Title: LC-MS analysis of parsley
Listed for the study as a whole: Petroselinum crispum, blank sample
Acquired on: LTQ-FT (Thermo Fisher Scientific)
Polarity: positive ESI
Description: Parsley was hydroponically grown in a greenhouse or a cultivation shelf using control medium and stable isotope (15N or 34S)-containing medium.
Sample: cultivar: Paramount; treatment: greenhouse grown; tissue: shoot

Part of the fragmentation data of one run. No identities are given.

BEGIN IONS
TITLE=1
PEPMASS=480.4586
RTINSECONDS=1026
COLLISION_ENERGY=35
300.263 16
305.142 15
318.056 63
345.935 39
351.206 100
364.896 21
374.794 22
381.785 18
383.186 24
389.913 20
434.919 30
435.914 23
437.330 19
462.035 18
END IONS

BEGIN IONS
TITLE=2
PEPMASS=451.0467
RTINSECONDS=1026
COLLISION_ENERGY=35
245.113 16
301.054 11
317.050 56
321.931 24
353.189 8
359.068 8
371.267 7
389.047 17
391.171 72
405.290 8
407.250 16
418.131 10
433.076 100
433.695 7
END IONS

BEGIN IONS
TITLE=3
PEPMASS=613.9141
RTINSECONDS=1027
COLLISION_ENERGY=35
355.047 100
422.174 41
434.109 19
483.956 25
485.044 27
509.188 17
521.011 27
570.071 45
573.096 22
595.381 60
596.195 22
597.289 74
END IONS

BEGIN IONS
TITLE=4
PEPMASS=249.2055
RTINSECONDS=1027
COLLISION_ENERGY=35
100.961 8
114.880 31
116.974 11
172.950 100
175.010 9
202.816 5
203.961 4
231.010 28
232.098 12
END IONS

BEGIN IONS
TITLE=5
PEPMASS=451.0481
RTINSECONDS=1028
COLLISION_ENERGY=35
244.946 14
293.043 5
300.907 10
317.054 36
321.397 8
322.132 17
352.933 11
363.014 11
370.715 5
391.111 100
392.314 5
432.880 47
434.190 7
435.288 10
END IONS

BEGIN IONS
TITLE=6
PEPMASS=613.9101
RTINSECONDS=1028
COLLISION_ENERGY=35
217.116 13
357.010 22
384.008 29
396.304 38
434.024 31
478.787 100
479.898 51
483.983 84
485.161 43
498.188 70
538.451 27
595.435 29
END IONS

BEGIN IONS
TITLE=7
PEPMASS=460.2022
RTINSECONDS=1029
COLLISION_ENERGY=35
182.198 15
185.224 13
280.069 55
281.028 10
289.118 85
297.932 100
319.905 11
325.144 20
361.902 36
404.263 12
414.886 34
425.066 50
442.402 52
451.828 19
END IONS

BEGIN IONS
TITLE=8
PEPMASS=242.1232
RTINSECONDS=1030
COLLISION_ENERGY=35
83.959 18
128.066 18
129.145 8
144.015 17
176.934 11
182.944 29
188.971 18
196.129 86
197.040 26
205.256 7
207.113 9
214.092 15
224.041 100
224.975 99
END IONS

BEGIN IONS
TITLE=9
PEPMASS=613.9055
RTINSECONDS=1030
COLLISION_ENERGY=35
212.016 9
269.980 25
355.979 9
394.227 16
480.010 8
484.566 100
552.062 8
596.365 26
END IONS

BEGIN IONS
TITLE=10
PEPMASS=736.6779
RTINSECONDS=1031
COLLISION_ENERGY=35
574.341 60
602.347 100
END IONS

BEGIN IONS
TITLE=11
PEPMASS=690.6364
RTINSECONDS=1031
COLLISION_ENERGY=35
227.092 100
347.973 77
508.066 25
526.036 56
542.079 57
546.082 33
586.122 32
END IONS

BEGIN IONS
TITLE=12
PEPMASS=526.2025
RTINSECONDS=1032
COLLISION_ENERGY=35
327.303 13
334.009 34
354.828 32
364.220 51
365.268 38
392.149 49
394.112 13
397.197 100
412.182 25
421.132 16
428.095 42
435.847 17
490.408 21
508.224 14
END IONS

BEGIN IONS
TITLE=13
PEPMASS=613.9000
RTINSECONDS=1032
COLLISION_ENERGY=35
355.182 100
357.324 22
431.981 38
433.428 29
481.310 36
484.399 53
485.033 65
570.411 95
597.424 61
END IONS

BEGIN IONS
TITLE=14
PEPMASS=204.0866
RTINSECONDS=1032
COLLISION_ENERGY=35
59.965 58
84.937 18
96.002 16
113.901 66
126.071 38
137.976 22
143.901 17
144.950 53
156.088 21
157.997 20
163.001 7
168.006 100
186.038 85
187.059 17
END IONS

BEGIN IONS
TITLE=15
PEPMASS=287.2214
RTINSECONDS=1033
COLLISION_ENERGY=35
110.976 19
124.082 100
125.005 77
174.988 18
176.963 14
187.017 11
197.127 12
205.993 21
223.201 24
225.034 65
240.961 13
244.913 14
250.891 13
269.175 82
END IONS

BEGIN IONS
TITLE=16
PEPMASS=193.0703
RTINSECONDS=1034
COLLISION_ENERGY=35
128.999 7
138.987 5
147.053 100
156.883 82
174.999 32
END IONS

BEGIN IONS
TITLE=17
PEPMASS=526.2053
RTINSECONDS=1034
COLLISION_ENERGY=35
182.010 26
232.128 42
304.082 41
313.169 23
333.280 52
343.883 39
345.757 34
350.330 15
394.105 32
395.975 32
396.872 87
428.019 100
434.038 25
508.462 32
END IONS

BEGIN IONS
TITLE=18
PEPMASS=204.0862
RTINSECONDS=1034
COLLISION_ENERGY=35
59.973 68
84.945 11
96.006 20
113.981 58
125.881 43
137.961 31
143.948 21
145.002 54
156.014 27
157.834 22
162.050 10
168.018 100
186.009 97
187.039 25
END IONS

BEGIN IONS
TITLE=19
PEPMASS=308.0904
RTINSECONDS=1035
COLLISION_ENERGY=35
161.948 23
178.950 100
233.031 15
290.065 9
END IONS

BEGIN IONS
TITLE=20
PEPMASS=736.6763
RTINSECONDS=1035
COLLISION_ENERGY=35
474.144 42
557.145 95
601.857 100
692.378 31
END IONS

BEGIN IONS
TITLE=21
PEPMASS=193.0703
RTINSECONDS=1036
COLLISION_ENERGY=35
129.006 7
147.021 100
156.902 72
164.031 4
164.886 9
174.899 27
END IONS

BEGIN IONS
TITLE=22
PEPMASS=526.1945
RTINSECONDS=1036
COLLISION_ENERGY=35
183.008 14
265.018 16
277.074 16
336.655 19
355.219 15
363.951 33
383.896 14
392.069 36
394.153 14
396.900 100
405.776 12
427.972 34
508.292 31
510.787 14
END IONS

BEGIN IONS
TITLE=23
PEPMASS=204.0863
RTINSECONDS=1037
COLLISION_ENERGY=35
84.988 17
95.909 19
113.979 60
125.922 48
137.981 20
143.921 19
144.956 63
149.986 9
156.002 28
158.074 13
163.017 11
167.944 100
185.966 76
186.895 25
END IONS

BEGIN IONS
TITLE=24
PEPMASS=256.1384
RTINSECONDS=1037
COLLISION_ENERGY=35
123.920 100
130.085 5
196.018 5
210.066 6
212.104 6
238.076 16
239.039 9
END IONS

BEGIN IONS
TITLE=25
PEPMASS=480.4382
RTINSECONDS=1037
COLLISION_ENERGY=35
196.997 11
221.996 11
260.752 11
298.937 14
315.178 13
318.027 17
319.168 18
351.057 100
376.069 11
381.913 24
383.905 16
413.093 16
436.272 10
461.990 30
END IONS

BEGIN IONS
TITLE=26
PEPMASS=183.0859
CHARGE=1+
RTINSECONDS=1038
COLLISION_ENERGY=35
129.001 12
141.899 10
147.009 62
164.953 100
END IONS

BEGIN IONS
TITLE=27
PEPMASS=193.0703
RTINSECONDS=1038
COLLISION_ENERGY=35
128.998 11
138.913 6
156.868 100
164.204 6
164.833 11
174.867 44
END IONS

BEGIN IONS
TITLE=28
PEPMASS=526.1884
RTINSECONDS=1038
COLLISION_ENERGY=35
276.942 6
304.237 15
328.304 5
334.072 8
339.079 13
365.363 5
379.357 16
392.098 20
397.120 100
418.176 4
428.055 33
458.869 10
490.308 15
507.982 10
END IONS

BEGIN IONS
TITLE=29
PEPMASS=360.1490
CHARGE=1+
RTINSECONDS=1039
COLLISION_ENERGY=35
146.040 6
193.051 6
199.199 8
232.130 7
270.221 8
271.034 11
299.991 7
307.854 16
314.695 15
317.062 35
325.038 33
325.902 100
343.108 91
343.945 76
END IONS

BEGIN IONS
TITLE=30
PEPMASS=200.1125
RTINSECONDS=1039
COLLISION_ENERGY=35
68.917 8
84.001 6
111.044 7
112.084 10
130.035 9
136.132 9
140.124 9
151.947 6
154.016 35
158.952 18
164.117 13
172.090 7
181.947 100
182.910 99
END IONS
